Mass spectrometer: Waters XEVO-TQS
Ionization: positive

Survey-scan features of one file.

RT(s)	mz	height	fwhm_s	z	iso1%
19	139.497	8.6e6	38	-	-
22	335.204	7.5e6	22	-	-
25	268.626	6.9e6	22	-	-
28	611.865	8.9e6	22	-	-
28	335.268	7.3e6	25	-	-
28	570.963	6.9e6	19	-	-
32	334.884	8.9e6	16	-	-
32	571.027	8.8e6	19	-	-
32	541.966	7.7e6	22	-	-
32	760.299	7.3e6	47	-	-
35	335.332	6.8e6	22	-	-
38	535.885	8.0e6	28	-	-
38	686.435	7.1e6	25	-	-
51	117.729	9.4e6	25	-	-
54	800.367	7.0e6	13	-	-
54	799.727	6.6e6	16	-	-
54	800.815	6.4e6	16	-	-
54	799.663	6.1e6	13	-	-
54	800.687	5.8e6	13	-	-
57	832.562	9.5e6	25	-	-
57	833.202	9.0e6	13	-	-
57	832.626	8.7e6	16	-	-
57	832.242	8.6e6	16	-	-
57	831.858	8.4e6	22	-	-
57	799.151	8.3e6	16	-	-
57	831.538	8.1e6	22	-	-
57	799.087	8.0e6	16	-	-
57	831.666	7.9e6	22	-	-
57	831.602	7.9e6	16	-	-
57	798.767	7.8e6	16	-	-
57	760.235	7.8e6	35	-	-
57	832.754	7.7e6	16	-	-
57	831.474	7.6e6	19	-	-
57	798.831	7.6e6	16	-	-
57	832.370	7.5e6	13	-	-
57	831.730	7.5e6	22	-	-
57	799.535	7.5e6	16	-	-
57	832.050	7.5e6	22	-	-
57	799.407	7.2e6	13	-	-
57	832.498	7.1e6	16	-	-
